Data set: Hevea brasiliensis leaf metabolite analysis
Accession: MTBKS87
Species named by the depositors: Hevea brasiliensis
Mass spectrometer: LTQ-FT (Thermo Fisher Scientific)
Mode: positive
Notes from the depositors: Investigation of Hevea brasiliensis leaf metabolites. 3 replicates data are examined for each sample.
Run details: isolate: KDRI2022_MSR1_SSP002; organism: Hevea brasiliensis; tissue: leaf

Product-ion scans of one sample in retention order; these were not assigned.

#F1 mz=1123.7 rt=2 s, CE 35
    (863.4,27)
    (898.6,16)
    (948.7,14)
    (994.6,80)
    (1037.6,35)
    (1061.7,12)
    (1065.6,1000)
    (1066.7,40)
    (1095.6,37)
    (1105.6,227)

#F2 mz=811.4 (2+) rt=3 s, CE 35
    (666.2,126)
    (667.0,44)
    (680.0,230)
    (680.6,356)
    (722.8,143)
    (736.3,162)
    (737.0,1000)
    (737.9,50)
    (788.5,218)
    (793.3,42)
    (794.0,64)
    (1065.5,46)
    (1066.4,61)
    (1164.5,96)
    (1165.5,172)
    (1166.6,55)
    (1221.6,39)
    (1222.5,75)

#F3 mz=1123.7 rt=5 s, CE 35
    (863.4,25)
    (898.5,17)
    (948.6,13)
    (994.6,67)
    (1037.6,36)
    (1061.7,18)
    (1065.6,1000)
    (1066.6,37)
    (1095.6,34)
    (1105.7,248)

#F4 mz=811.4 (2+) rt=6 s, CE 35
    (665.8,42)
    (666.5,111)
    (680.2,509)
    (681.0,135)
    (722.6,55)
    (723.3,126)
    (736.3,209)
    (737.0,1000)
    (738.0,57)
    (788.3,173)
    (789.1,63)
    (793.3,64)
    (794.1,63)
    (1065.5,60)
    (1066.5,70)
    (1164.5,102)
    (1165.6,142)
    (1222.6,70)

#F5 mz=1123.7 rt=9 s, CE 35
    (863.5,29)
    (898.6,15)
    (948.7,13)
    (994.6,71)
    (1037.6,45)
    (1061.7,18)
    (1065.6,1000)
    (1066.7,38)
    (1095.7,38)
    (1105.6,236)
    (1106.7,10)

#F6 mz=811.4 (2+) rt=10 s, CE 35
    (666.2,84)
    (666.8,31)
    (679.8,70)
    (680.5,382)
    (681.4,39)
    (722.8,128)
    (723.5,32)
    (736.3,139)
    (737.0,1000)
    (788.4,152)
    (789.1,51)
    (793.6,62)
    (1065.5,32)
    (1066.5,65)
    (1164.5,79)
    (1165.6,130)
    (1166.6,36)
    (1222.7,64)

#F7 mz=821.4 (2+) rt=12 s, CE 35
    (668.3,445)
    (669.1,294)
    (677.0,321)
    (682.5,836)
    (691.0,309)
    (725.1,286)
    (733.6,361)
    (739.1,598)
    (799.2,293)
    (804.3,525)
    (805.1,261)
    (812.7,1000)
    (813.6,401)
    (1133.5,306)
    (1169.5,373)
    (1226.5,397)
    (1227.5,288)
    (1246.6,347)

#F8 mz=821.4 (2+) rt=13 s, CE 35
    (396.2,252)
    (478.2,238)
    (583.5,242)
    (668.5,726)
    (682.5,952)
    (733.6,332)
    (738.8,383)
    (799.2,333)
    (803.8,325)
    (804.6,614)
    (812.8,1000)
    (1133.5,531)
    (1169.5,459)
    (1170.6,311)
    (1226.6,519)
    (1227.6,249)
    (1246.7,514)
    (1247.7,231)

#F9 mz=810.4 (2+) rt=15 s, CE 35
    (308.1,27)
    (456.2,22)
    (666.0,167)
    (680.0,515)
    (722.6,154)
    (727.6,56)
    (736.5,1000)
    (788.0,196)
    (792.8,31)
    (793.5,66)
    (994.4,44)
    (1065.5,86)
    (1066.6,38)
    (1136.6,18)
    (1164.5,204)
    (1165.6,91)
    (1221.5,92)
    (1222.5,32)

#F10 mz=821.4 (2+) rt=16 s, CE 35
    (478.3,296)
    (648.2,195)
    (668.6,463)
    (676.9,309)
    (682.3,548)
    (683.0,218)
    (690.9,199)
    (739.4,204)
    (799.1,386)
    (804.2,617)
    (812.7,1000)
    (1070.4,253)
    (1133.5,363)
    (1169.5,370)
    (1226.6,418)
    (1227.6,265)
    (1246.6,283)
    (1247.6,303)

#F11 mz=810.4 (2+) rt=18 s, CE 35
    (308.3,29)
    (538.2,20)
    (666.0,155)
    (680.0,556)
    (722.4,115)
    (723.1,47)
    (727.8,58)
    (736.5,1000)
    (787.9,98)
    (788.5,91)
    (793.3,63)
    (994.5,41)
    (1065.5,90)
    (1066.5,30)
    (1164.5,208)
    (1165.6,88)
    (1221.6,88)
    (1222.7,27)

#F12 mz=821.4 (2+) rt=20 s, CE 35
    (478.2,219)
    (668.6,401)
    (677.0,208)
    (682.6,592)
    (702.1,176)
    (725.5,210)
    (733.7,261)
    (739.1,329)
    (804.5,421)
    (812.8,1000)
    (813.7,227)
    (1133.5,234)
    (1169.5,204)
    (1170.5,210)
    (1226.5,419)
    (1227.5,191)
    (1246.6,274)
    (1247.6,189)

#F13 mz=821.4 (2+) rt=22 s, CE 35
    (478.3,329)
    (648.4,268)
    (668.3,564)
    (682.3,739)
    (682.9,443)
    (733.7,510)
    (739.0,805)
    (799.1,469)
    (804.2,727)
    (812.4,674)
    (813.1,1000)
    (1133.5,406)
    (1169.5,475)
    (1170.5,359)
    (1226.5,548)
    (1227.5,340)
    (1246.7,472)
    (1247.6,332)

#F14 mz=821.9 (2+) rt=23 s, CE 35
    (478.2,213)
    (668.5,517)
    (677.1,237)
    (682.5,818)
    (691.2,312)
    (725.0,218)
    (733.3,233)
    (734.1,222)
    (739.0,514)
    (799.3,409)
    (804.5,793)
    (812.7,1000)
    (813.6,422)
    (1133.6,323)
    (1169.5,333)
    (1226.6,545)
    (1227.6,247)
    (1246.6,376)

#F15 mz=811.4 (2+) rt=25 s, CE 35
    (666.2,152)
    (680.3,543)
    (681.1,122)
    (722.8,124)
    (728.2,56)
    (736.8,1000)
    (737.5,372)
    (788.1,55)
    (788.8,201)
    (793.2,67)
    (794.1,85)
    (802.0,74)
    (1065.6,51)
    (1066.5,68)
    (1164.5,101)
    (1165.5,188)
    (1166.5,58)
    (1222.6,71)

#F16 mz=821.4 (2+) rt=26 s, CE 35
    (668.5,474)
    (669.4,190)
    (677.1,325)
    (682.3,467)
    (683.1,333)
    (725.1,240)
    (733.8,265)
    (739.1,331)
    (799.1,200)
    (804.2,456)
    (805.0,186)
    (812.8,1000)
    (813.5,263)
    (1133.6,257)
    (1169.5,286)
    (1226.5,304)
    (1227.5,271)
    (1246.6,251)

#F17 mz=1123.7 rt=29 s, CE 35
    (863.5,24)
    (898.5,17)
    (948.6,14)
    (994.6,78)
    (1037.7,43)
    (1061.7,13)
    (1065.6,1000)
    (1066.7,34)
    (1095.7,32)
    (1105.6,238)

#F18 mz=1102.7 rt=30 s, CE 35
    (357.2,48)
    (391.6,50)
    (485.3,164)
    (486.4,206)
    (536.4,41)
    (537.6,41)
    (607.4,70)
    (608.2,155)
    (647.5,258)
    (648.4,345)
    (665.3,888)
    (666.4,1000)
    (892.4,72)
    (893.2,46)
    (971.6,64)
    (989.5,113)
    (1044.4,282)
    (1084.5,558)

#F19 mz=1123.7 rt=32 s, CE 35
    (863.5,26)
    (898.5,14)
    (948.5,12)
    (994.6,71)
    (1037.6,42)
    (1061.7,15)
    (1065.6,1000)
    (1066.7,33)
    (1095.6,38)
    (1105.7,233)
    (1106.8,13)

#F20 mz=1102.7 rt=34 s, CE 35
    (485.4,81)
    (486.3,269)
    (487.2,113)
    (514.5,53)
    (537.3,56)
    (607.3,77)
    (608.3,103)
    (633.2,55)
    (647.3,132)
    (648.5,206)
    (665.3,824)
    (666.4,1000)
    (746.4,53)
    (892.7,89)
    (893.4,99)
    (989.7,66)
    (1044.4,349)
    (1084.6,476)

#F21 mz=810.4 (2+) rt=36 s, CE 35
    (308.2,31)
    (439.2,22)
    (538.4,27)
    (666.0,154)
    (680.0,532)
    (722.6,139)
    (727.7,59)
    (736.5,1000)
    (788.0,174)
    (793.1,101)
    (801.6,27)
    (994.5,43)
    (1065.5,95)
    (1066.4,32)
    (1164.5,183)
    (1165.6,77)
    (1221.6,91)
    (1222.6,45)

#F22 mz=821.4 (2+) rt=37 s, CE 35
    (396.3,176)
    (478.3,240)
    (668.6,655)
    (677.2,266)
    (682.5,1000)
    (733.6,296)
    (739.1,375)
    (799.0,245)
    (804.5,560)
    (812.4,385)
    (813.2,979)
    (1133.5,391)
    (1169.4,336)
    (1170.6,208)
    (1226.6,377)
    (1227.5,241)
    (1246.6,332)
    (1247.6,192)

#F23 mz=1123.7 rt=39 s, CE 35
    (863.5,22)
    (898.5,18)
    (948.6,14)
    (994.6,76)
    (1037.6,36)
    (1061.8,15)
    (1065.6,1000)
    (1066.7,42)
    (1095.6,34)
    (1105.7,257)
    (1106.7,11)

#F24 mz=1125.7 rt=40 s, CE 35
    (864.5,12)
    (865.6,11)
    (900.5,16)
    (950.7,10)
    (995.6,38)
    (996.6,70)
    (1038.8,18)
    (1039.6,42)
    (1063.8,20)
    (1066.6,543)
    (1067.6,1000)
    (1068.6,19)
    (1096.6,19)
    (1097.7,33)
    (1106.8,138)
    (1107.7,249)

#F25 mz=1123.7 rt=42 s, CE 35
    (863.4,27)
    (898.6,17)
    (948.6,12)
    (994.6,71)
    (1037.6,44)
    (1061.7,17)
    (1065.6,1000)
    (1066.7,35)
    (1095.6,37)
    (1105.7,232)

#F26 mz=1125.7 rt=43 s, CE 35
    (864.5,22)
    (865.5,14)
    (899.6,13)
    (900.6,13)
    (950.7,17)
    (995.7,53)
    (996.6,77)
    (1038.6,21)
    (1039.7,43)
    (1063.7,18)
    (1066.0,107)
    (1066.9,625)
    (1067.7,1000)
    (1068.6,22)
    (1096.9,24)
    (1097.8,37)
    (1106.7,96)
    (1107.7,316)

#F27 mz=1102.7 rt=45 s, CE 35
    (339.2,34)
    (485.4,146)
    (486.4,194)
    (487.3,65)
    (536.4,52)
    (608.2,60)
    (647.2,247)
    (648.4,288)
    (665.4,669)
    (666.4,1000)
    (834.6,56)
    (891.6,48)
    (892.4,90)
    (893.5,139)
    (971.4,95)
    (1044.5,199)
    (1074.6,49)
    (1084.6,480)

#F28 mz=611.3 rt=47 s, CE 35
    (195.1,153)
    (196.2,61)
    (236.2,75)
    (367.2,77)
    (370.3,74)
    (381.3,77)
    (397.3,355)
    (398.3,552)
    (399.3,747)
    (435.3,59)
    (436.2,113)
    (437.2,121)
    (438.3,192)
    (448.2,278)
    (449.2,929)
    (450.3,1000)
    (578.4,120)
    (579.2,452)

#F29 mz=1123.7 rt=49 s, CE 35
    (863.4,28)
    (898.6,19)
    (948.6,15)
    (994.5,81)
    (1037.7,41)
    (1061.7,16)
    (1065.6,1000)
    (1066.7,31)
    (1095.7,38)
    (1105.7,250)

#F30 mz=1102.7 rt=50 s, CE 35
    (391.3,81)
    (485.3,174)
    (486.3,363)
    (607.2,98)
    (620.1,98)
    (633.3,98)
    (647.5,352)
    (648.5,318)
    (665.3,940)
    (666.4,1000)
    (746.4,93)
    (858.2,89)
    (892.4,198)
    (893.3,109)
    (971.5,93)
    (1044.6,394)
    (1084.0,91)
    (1084.6,720)

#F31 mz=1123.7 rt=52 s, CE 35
    (863.4,30)
    (898.6,17)
    (948.6,15)
    (994.6,71)
    (1037.6,38)
    (1061.6,14)
    (1065.6,1000)
    (1066.7,43)
    (1095.6,32)
    (1105.7,252)
    (1106.8,12)

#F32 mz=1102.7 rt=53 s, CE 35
    (339.2,64)
    (357.0,60)
    (485.4,141)
    (486.3,178)
    (504.3,102)
    (608.2,91)
    (638.3,56)
    (647.3,160)
    (648.3,384)
    (665.3,631)
    (666.2,1000)
    (892.0,77)
    (893.7,59)
    (971.5,50)
    (1043.9,49)
    (1044.5,236)
    (1074.6,65)
    (1084.7,355)

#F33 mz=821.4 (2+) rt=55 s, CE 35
    (396.3,183)
    (478.3,176)
    (668.6,483)
    (682.5,771)
    (691.0,277)
    (702.1,201)
    (733.7,259)
    (738.9,374)
    (804.5,625)
    (812.8,1000)
    (813.6,298)
    (1133.5,253)
    (1169.4,202)
    (1170.5,246)
    (1226.6,392)
    (1227.7,221)
    (1246.7,262)
    (1247.6,204)

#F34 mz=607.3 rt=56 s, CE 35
    (227.1,11)
    (265.2,13)
    (363.2,98)
    (364.2,10)
    (395.2,1000)
    (396.2,100)
    (575.2,31)
    (591.2,12)

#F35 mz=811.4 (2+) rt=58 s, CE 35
    (666.2,156)
    (680.2,587)
    (681.0,163)
    (723.0,143)
    (727.7,37)
    (736.8,1000)
    (737.5,273)
    (788.3,210)
    (789.0,92)
    (793.2,43)
    (794.1,73)
    (1065.5,47)
    (1066.5,65)
    (1164.6,100)
    (1165.5,169)
    (1166.6,52)
    (1221.6,36)
    (1222.6,80)

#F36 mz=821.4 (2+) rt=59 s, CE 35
    (478.2,302)
    (668.6,796)
    (682.6,878)
    (690.8,236)
    (725.1,422)
    (733.6,308)
    (738.8,312)
    (799.1,325)
    (804.2,554)
    (804.9,458)
    (812.3,374)
    (813.1,1000)
    (1133.5,479)
    (1169.4,372)
    (1226.5,477)
    (1227.5,258)
    (1246.6,467)
    (1247.6,225)

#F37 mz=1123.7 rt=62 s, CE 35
    (863.5,21)
    (898.6,18)
    (948.7,13)
    (994.6,75)
    (1037.6,40)
    (1061.7,17)
    (1065.6,1000)
    (1066.6,29)
    (1095.7,35)
    (1105.7,249)

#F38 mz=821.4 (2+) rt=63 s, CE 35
    (478.2,273)
    (648.4,238)
    (668.5,742)
    (676.9,220)
    (682.5,1000)
    (693.6,227)
    (725.2,250)
    (733.5,341)
    (738.8,270)
    (799.2,310)
    (804.3,581)
    (812.6,994)
    (1133.6,349)
    (1169.5,410)
    (1226.5,426)
    (1227.5,280)
    (1246.6,405)
    (1247.7,334)

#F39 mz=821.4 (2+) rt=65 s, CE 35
    (478.3,249)
    (648.2,240)
    (668.6,661)
    (677.0,264)
    (682.6,815)
    (691.1,365)
    (725.2,229)
    (733.7,355)
    (739.0,522)
    (804.6,558)
    (812.7,1000)
    (813.5,205)
    (1133.6,294)
    (1169.4,345)
    (1170.6,258)
    (1226.5,530)
    (1227.5,312)
    (1246.6,345)

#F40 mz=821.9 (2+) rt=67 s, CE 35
    (668.6,509)
    (677.1,241)
    (682.4,496)
    (683.0,218)
    (691.2,193)
    (702.3,197)
    (725.0,246)
    (733.6,183)
    (739.1,272)
    (799.1,273)
    (804.3,452)
    (805.0,264)
    (812.7,1000)
    (813.5,272)
    (1133.5,227)
    (1169.6,316)
    (1226.6,290)
    (1246.6,246)

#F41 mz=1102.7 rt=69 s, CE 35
    (485.3,187)
    (486.3,215)
    (487.2,68)
    (504.3,87)
    (607.3,99)
    (608.3,121)
    (638.4,54)
    (647.3,156)
    (648.3,271)
    (665.3,659)
    (666.3,1000)
    (746.3,84)
    (893.2,125)
    (971.4,60)
    (989.6,50)
    (1044.5,298)
    (1074.5,51)
    (1084.7,555)

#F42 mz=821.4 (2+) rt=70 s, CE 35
    (478.5,233)
    (668.4,315)
    (677.1,253)
    (682.5,604)
    (725.2,221)
    (733.7,303)
    (738.8,364)
    (739.4,202)
    (799.0,231)
    (803.9,364)
    (804.5,493)
    (812.7,1000)
    (1133.5,376)
    (1134.6,231)
    (1169.4,433)
    (1226.5,390)
    (1227.6,195)
    (1246.7,380)

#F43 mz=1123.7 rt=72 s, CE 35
    (863.6,23)
    (898.5,16)
    (948.7,12)
    (994.6,76)
    (1037.6,41)
    (1061.6,14)
    (1065.6,1000)
    (1066.7,50)
    (1095.7,34)
    (1105.6,255)
    (1106.8,11)

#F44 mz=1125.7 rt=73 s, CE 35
    (864.3,25)
    (865.5,11)
    (950.6,15)
    (968.6,11)
    (994.6,11)
    (995.6,51)
    (996.7,87)
    (1038.7,23)
    (1039.7,52)
    (1063.8,14)
    (1066.1,112)
    (1066.8,654)
    (1067.7,1000)
    (1068.6,14)
    (1096.7,22)
    (1097.7,35)
    (1106.6,136)
    (1107.7,293)

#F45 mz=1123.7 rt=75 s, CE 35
    (863.5,24)
    (898.5,22)
    (948.6,15)
    (994.6,76)
    (1037.6,38)
    (1061.7,18)
    (1065.6,1000)
    (1066.7,35)
    (1095.6,33)
    (1105.7,244)
    (1106.7,11)

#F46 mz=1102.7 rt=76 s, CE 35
    (339.2,71)
    (340.2,81)
    (485.3,212)
    (486.3,183)
    (487.2,98)
    (504.5,78)
    (536.4,99)
    (607.2,59)
    (608.3,99)
    (633.2,72)
    (647.3,253)
    (648.4,416)
    (665.4,1000)
    (666.4,807)
    (971.4,86)
    (1044.6,319)
    (1084.0,57)
    (1084.7,460)

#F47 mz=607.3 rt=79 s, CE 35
    (227.2,15)
    (363.2,90)
    (395.2,1000)
    (396.3,94)
    (575.3,22)

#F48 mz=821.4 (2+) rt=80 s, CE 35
    (478.4,189)
    (668.3,340)
    (668.9,310)
    (676.8,231)
    (682.2,626)
    (682.8,313)
    (691.0,177)
    (725.2,283)
    (739.0,583)
    (799.1,262)
    (804.2,517)
    (805.0,181)
    (812.7,1000)
    (1133.6,378)
    (1169.5,496)
    (1226.5,483)
    (1227.4,236)
    (1246.6,436)

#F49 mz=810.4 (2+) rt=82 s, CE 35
    (308.2,23)
    (456.2,18)
    (666.0,132)
    (680.0,534)
    (722.4,105)
    (723.0,44)
    (728.0,49)
    (736.5,1000)
    (788.1,185)
    (793.2,94)
    (794.0,27)
    (994.5,32)
    (1065.5,90)
    (1066.5,26)
    (1164.6,184)
    (1165.7,81)
    (1221.6,76)
    (1222.7,32)

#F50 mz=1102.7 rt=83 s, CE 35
    (339.2,123)
    (485.3,172)
    (486.3,177)
    (487.2,86)
    (598.2,60)
    (608.2,174)
    (633.0,64)
    (647.2,200)
    (648.4,475)
    (665.3,681)
    (666.4,1000)
    (747.6,60)
    (892.5,96)
    (893.4,122)
    (989.5,79)
    (1043.3,89)
    (1044.5,310)
    (1084.5,625)

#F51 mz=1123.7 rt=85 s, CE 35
    (863.5,21)
    (898.5,18)
    (994.6,74)
    (1037.6,31)
    (1061.7,17)
    (1065.6,1000)
    (1066.7,31)
    (1095.6,32)
    (1105.7,231)
    (1106.7,12)

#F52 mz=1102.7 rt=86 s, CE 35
    (372.7,35)
    (391.4,57)
    (485.3,156)
    (486.3,183)
    (487.4,72)
    (607.6,75)
    (608.4,77)
    (647.4,176)
    (648.4,256)
    (665.3,595)
    (666.3,1000)
    (835.5,34)
    (892.4,121)
    (893.4,110)
    (970.6,51)
    (989.5,36)
    (1044.4,316)
    (1084.6,440)

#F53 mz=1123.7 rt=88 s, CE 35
    (863.5,30)
    (898.6,20)
    (948.6,14)
    (994.6,74)
    (1037.6,42)
    (1061.7,14)
    (1065.6,1000)
    (1066.7,36)
    (1095.6,39)
    (1105.7,244)

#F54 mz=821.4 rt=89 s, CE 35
    (396.3,151)
    (478.2,181)
    (648.6,170)
    (668.5,600)
    (676.8,188)
    (677.5,167)
    (682.5,793)
    (690.8,131)
    (725.1,343)
    (733.6,195)
    (739.1,435)
    (791.2,130)
    (795.8,140)
    (799.2,415)
    (803.8,210)
    (804.6,612)
    (812.7,1000)
    (813.6,186)

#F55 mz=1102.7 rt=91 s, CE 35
    (339.4,59)
    (485.4,129)
    (486.3,145)
    (487.3,59)
    (515.3,80)
    (607.3,58)
    (633.2,63)
    (647.1,104)
    (648.2,239)
    (665.4,408)
    (666.4,1000)
    (891.6,61)
    (892.4,105)
    (893.5,53)
    (971.6,78)
    (1043.8,73)
    (1044.5,222)
    (1084.6,397)

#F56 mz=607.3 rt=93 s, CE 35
    (195.1,12)
    (265.2,20)
    (363.3,109)
    (395.2,1000)
    (396.3,100)
    (575.3,25)

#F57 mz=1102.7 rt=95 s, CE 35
    (485.2,171)
    (486.2,182)
    (487.4,49)
    (504.3,40)
    (607.2,51)
    (608.2,98)
    (632.9,53)
    (647.3,221)
    (648.2,252)
    (665.3,572)
    (666.3,1000)
    (876.2,40)
    (891.6,36)
    (892.7,101)
    (893.5,85)
    (971.4,93)
    (1044.3,326)
    (1084.6,370)

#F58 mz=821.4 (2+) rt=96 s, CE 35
    (396.2,238)
    (478.3,285)
    (668.6,693)
    (677.1,265)
    (682.3,910)
    (691.2,336)
    (702.0,379)
    (725.0,367)
    (733.5,551)
    (739.0,623)
    (804.2,924)
    (812.7,1000)
    (1133.5,365)
    (1134.5,244)
    (1169.4,461)
    (1226.5,518)
    (1246.7,448)
    (1247.6,311)

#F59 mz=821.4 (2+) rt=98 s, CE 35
    (478.3,249)
    (668.3,302)
    (669.0,234)
    (677.1,213)
    (682.6,759)
    (725.1,259)
    (733.6,262)
    (739.1,432)
    (803.8,266)
    (804.5,407)
    (812.7,1000)
    (962.4,221)
    (1133.6,312)
    (1169.5,396)
    (1170.6,211)
    (1226.5,401)
    (1227.7,257)
    (1246.6,344)

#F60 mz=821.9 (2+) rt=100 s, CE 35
    (478.3,207)
    (668.6,517)
    (682.4,803)
    (691.0,279)
    (725.1,305)
    (733.6,239)
    (739.1,429)
    (799.2,364)
    (804.6,658)
    (812.7,1000)
    (813.5,375)
    (1133.6,323)
    (1169.6,353)
    (1170.5,220)
    (1226.5,416)
    (1227.5,235)
    (1246.7,452)
    (1247.7,239)

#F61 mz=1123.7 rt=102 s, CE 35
    (863.5,21)
    (898.6,15)
    (948.6,14)
    (994.6,72)
    (1037.6,42)
    (1061.7,15)
    (1065.6,1000)
    (1066.7,43)
    (1095.6,32)
    (1105.7,244)
    (1106.6,10)

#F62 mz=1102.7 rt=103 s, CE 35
    (339.2,72)
    (391.4,56)
    (485.4,229)
    (486.4,98)
    (487.3,62)
    (598.7,53)
    (607.3,103)
    (608.4,72)
    (647.4,206)
    (648.4,294)
    (665.3,870)
    (666.3,1000)
    (746.5,81)
    (892.3,138)
    (893.6,78)
    (989.7,82)
    (1044.4,402)
    (1084.6,530)

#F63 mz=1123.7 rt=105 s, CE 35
    (863.5,22)
    (898.5,19)
    (948.6,12)
    (994.5,77)
    (1037.6,38)
    (1061.7,15)
    (1065.6,1000)
    (1066.6,38)
    (1095.6,41)
    (1105.6,251)

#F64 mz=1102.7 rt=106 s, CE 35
    (339.2,58)
    (357.2,71)
    (485.3,236)
    (486.3,272)
    (487.3,63)
    (504.3,141)
    (505.3,56)
    (608.4,146)
    (647.3,190)
    (648.4,399)
    (665.2,868)
    (666.3,1000)
    (874.6,60)
    (892.4,146)
    (893.4,123)
    (971.5,108)
    (1044.5,534)
    (1084.5,420)

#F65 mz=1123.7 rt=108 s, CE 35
    (863.5,23)
    (898.7,14)
    (948.6,15)
    (994.6,67)
    (1037.6,37)
    (1061.7,13)
    (1065.6,1000)
    (1066.7,31)
    (1095.7,38)
    (1105.7,235)

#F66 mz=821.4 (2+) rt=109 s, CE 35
    (396.3,193)
    (478.3,198)
    (577.4,210)
    (668.5,504)
    (673.9,189)
    (682.5,688)
    (690.8,206)
    (733.6,257)
    (738.8,288)
    (804.2,686)
    (812.7,1000)
    (1133.5,302)
    (1169.5,381)
    (1170.5,200)
    (1226.6,419)
    (1227.6,318)
    (1246.6,457)
    (1247.6,220)

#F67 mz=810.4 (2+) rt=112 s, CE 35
    (308.2,30)
    (538.4,24)
    (666.0,169)
    (680.0,574)
    (722.6,160)
    (727.7,74)
    (736.5,1000)
    (787.9,135)
    (788.5,62)
    (793.1,97)
    (793.9,27)
    (994.5,49)
    (1065.5,107)
    (1066.5,38)
    (1164.5,208)
    (1165.6,77)
    (1221.5,102)
    (1222.6,42)

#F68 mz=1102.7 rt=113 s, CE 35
    (485.4,235)
    (486.3,186)
    (537.4,48)
    (607.3,106)
    (608.3,95)
    (647.4,192)
    (648.4,279)
    (665.3,650)
    (666.3,1000)
    (746.5,60)
    (892.4,70)
    (893.3,56)
    (971.5,100)
    (989.4,73)
    (1044.5,296)
    (1074.6,43)
    (1083.8,56)
    (1084.6,375)

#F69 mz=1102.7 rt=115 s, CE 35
    (339.4,78)
    (485.4,344)
    (486.3,182)
    (487.4,70)
    (504.2,53)
    (607.3,53)
    (608.5,65)
    (647.3,254)
    (648.3,401)
    (665.3,831)
    (666.4,1000)
    (745.3,55)
    (892.0,88)
    (892.8,81)
    (989.5,71)
    (1044.4,380)
    (1074.4,89)
    (1084.6,462)

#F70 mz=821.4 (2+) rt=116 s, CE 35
    (668.5,523)
    (677.1,323)
    (682.4,831)
    (691.2,205)
    (702.1,214)
    (733.8,297)
    (738.8,355)
    (799.2,245)
    (804.3,624)
    (812.7,1000)
    (813.5,178)
    (962.4,183)
    (1133.6,330)
    (1169.5,483)
    (1170.5,241)
    (1226.5,440)
    (1227.6,275)
    (1246.6,404)

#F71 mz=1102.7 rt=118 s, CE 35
    (485.3,154)
    (486.4,222)
    (504.2,80)
    (535.9,55)
    (607.3,46)
    (608.4,62)
    (633.3,46)
    (647.4,170)
    (648.3,261)
    (665.4,641)
    (666.3,1000)
    (713.0,68)
    (746.3,45)
    (835.3,45)
    (892.1,82)
    (971.5,91)
    (1044.5,218)
    (1084.6,280)

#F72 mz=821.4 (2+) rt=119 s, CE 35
    (668.3,260)
    (669.0,247)
    (677.1,247)
    (682.6,692)
    (691.1,235)
    (725.5,281)
    (733.7,339)
    (739.0,461)
    (799.6,229)
    (804.3,458)
    (805.1,274)
    (812.7,1000)
    (813.4,263)
    (1133.5,272)
    (1169.5,361)
    (1170.5,228)
    (1226.5,481)
    (1246.6,348)

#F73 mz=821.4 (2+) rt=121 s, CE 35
    (648.4,244)
    (668.3,577)
    (669.0,392)
    (677.1,336)
    (682.3,765)
    (683.0,347)
    (725.0,349)
    (739.1,496)
    (799.1,259)
    (804.6,508)
    (812.7,1000)
    (1133.5,487)
    (1134.5,236)
    (1169.5,302)
    (1170.4,246)
    (1226.5,535)
    (1227.4,251)
    (1246.6,534)

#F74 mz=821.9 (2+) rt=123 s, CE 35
    (668.5,403)
    (677.2,190)
    (682.5,676)
    (690.9,194)
    (725.1,308)
    (733.6,221)
    (739.3,499)
    (799.1,264)
    (804.4,215)
    (805.1,240)
    (812.8,1000)
    (813.7,225)
    (1133.5,282)
    (1169.6,272)
    (1170.5,195)
    (1226.6,355)
    (1227.5,253)
    (1246.6,296)
